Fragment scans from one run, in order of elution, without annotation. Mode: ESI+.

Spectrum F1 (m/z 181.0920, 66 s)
mz & relative abundance \\
51.0214 & 100 \\
52.0231 & 8 \\
53.0270 & 10 \\
53.0373 & 7 \\
68.0510 & 8 \\
70.0640 & 77 \\
74.0112 & 10 \\
75.0228 & 80 \\
77.0382 & 30 \\
80.0489 & 7 \\
83.0466 & 20 \\
101.0357 & 19 \\
110.0120 & 7 \\
113.0418 & 10 \\
114.0410 & 28 \\
126.0443 & 12 \\
152.0468 & 11 \\
179.0667 & 12 \\

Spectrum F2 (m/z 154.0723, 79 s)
mz & relative abundance \\
51.0219 & 13 \\
53.0018 & 6 \\
68.0473 & 6 \\
70.0634 & 100 \\
77.0382 & 57 \\

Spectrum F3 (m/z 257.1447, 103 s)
mz & relative abundance \\
51.0195 & 24 \\
52.9373 & 35 \\
60.0041 & 51 \\
63.0210 & 20 \\
77.0378 & 17 \\
91.0521 & 81 \\
96.0746 & 19 \\
115.0509 & 100 \\
116.0547 & 21 \\
118.0522 & 16 \\
142.0360 & 15 \\
142.0684 & 19 \\
157.0402 & 17 \\
173.1191 & 12 \\

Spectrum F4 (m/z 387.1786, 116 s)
mz & relative abundance \\
65.0311 & 7 \\
77.0306 & 48 \\
79.0450 & 44 \\
80.0461 & 3 \\
91.0435 & 11 \\
103.0419 & 19 \\
105.0579 & 100 \\
106.0602 & 13 \\

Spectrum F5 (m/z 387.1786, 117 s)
mz & relative abundance \\
51.0166 & 3 \\
53.0303 & 4 \\
77.0294 & 44 \\
79.0449 & 53 \\
91.0434 & 15 \\
93.0592 & 5 \\
103.0421 & 20 \\
105.0580 & 100 \\
106.0604 & 11 \\

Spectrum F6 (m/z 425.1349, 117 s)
mz & relative abundance \\
55.0537 & 81 \\
65.0409 & 34 \\
67.0536 & 81 \\
70.0615 & 27 \\
77.0402 & 13 \\
91.0529 & 28 \\
105.0707 & 17 \\
121.0692 & 23 \\
132.0884 & 22 \\
135.0734 & 100 \\
140.0444 & 27 \\
141.0620 & 29 \\
142.0731 & 12 \\
158.0953 & 46 \\
169.0981 & 26 \\
197.1328 & 25 \\
210.1064 & 21 \\
239.1762 & 22 \\

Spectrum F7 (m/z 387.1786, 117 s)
mz & relative abundance \\
51.0226 & 7 \\
57.0315 & 5 \\
67.0533 & 4 \\
77.0380 & 60 \\
78.0409 & 5 \\
79.0531 & 53 \\
83.0462 & 4 \\
91.0540 & 5 \\
103.0533 & 20 \\
104.0551 & 7 \\
105.0686 & 100 \\
106.0702 & 10 \\
157.0862 & 4 \\
341.1921 & 3 \\

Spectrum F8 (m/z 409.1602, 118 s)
mz & relative abundance \\
67.0509 & 100 \\
82.0727 & 37 \\
84.0826 & 27 \\
90.0217 & 27 \\
105.0707 & 15 \\
135.1008 & 14 \\
144.0416 & 28 \\
144.0831 & 5 \\
178.0582 & 19 \\
181.0753 & 8 \\
185.8138 & 20 \\
196.9620 & 15 \\
223.1032 & 16 \\
224.0808 & 40 \\
265.0909 & 74 \\

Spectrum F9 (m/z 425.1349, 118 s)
mz & relative abundance \\
79.0530 & 13 \\
90.0313 & 20 \\
98.0258 & 43 \\
143.0675 & 31 \\
147.0872 & 28 \\
156.0862 & 23 \\
162.1309 & 100 \\
165.0669 & 15 \\
168.0790 & 40 \\
195.1040 & 17 \\
197.1304 & 9 \\
217.0913 & 28 \\
241.0829 & 9 \\
241.9382 & 8 \\
246.0970 & 24 \\
269.1010 & 10 \\
349.1461 & 10 \\
357.1076 & 33 \\

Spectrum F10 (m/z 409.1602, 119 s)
mz & relative abundance \\
55.0528 & 74 \\
91.0582 & 100 \\
108.9572 & 81 \\
118.9556 & 47 \\
120.0705 & 78 \\
231.0975 & 82 \\
292.1071 & 53 \\

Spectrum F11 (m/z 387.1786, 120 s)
mz & relative abundance \\
55.0471 & 4 \\
65.0329 & 4 \\
77.0298 & 48 \\
79.0451 & 39 \\
91.0440 & 9 \\
103.0430 & 21 \\
105.0584 & 100 \\
106.0614 & 9 \\

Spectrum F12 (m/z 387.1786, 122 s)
mz & relative abundance \\
69.0250 & 8 \\
77.0296 & 56 \\
78.0327 & 4 \\
79.0451 & 29 \\
80.0480 & 5 \\
91.0440 & 11 \\
92.0463 & 4 \\
93.0564 & 5 \\
103.0427 & 26 \\
105.0575 & 100 \\
106.0608 & 5 \\

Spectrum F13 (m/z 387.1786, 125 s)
mz & relative abundance \\
51.0310 & 6 \\
77.0511 & 40 \\
79.0676 & 47 \\
103.0712 & 27 \\
105.0878 & 100 \\
106.0922 & 9 \\

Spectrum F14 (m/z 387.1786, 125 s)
mz & relative abundance \\
51.0308 & 5 \\
77.0521 & 50 \\
78.0546 & 5 \\
79.0676 & 47 \\
91.0689 & 6 \\
93.0873 & 4 \\
103.0718 & 31 \\
104.0752 & 3 \\
105.0887 & 100 \\
106.0920 & 8 \\

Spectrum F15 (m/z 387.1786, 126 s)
mz & relative abundance \\
77.0522 & 57 \\
79.0688 & 38 \\
80.0684 & 6 \\
91.0713 & 7 \\
103.0735 & 23 \\
105.0891 & 100 \\
106.0928 & 13 \\

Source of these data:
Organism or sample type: Antarctic bacteria
Instrument: Agilent QTOF
Data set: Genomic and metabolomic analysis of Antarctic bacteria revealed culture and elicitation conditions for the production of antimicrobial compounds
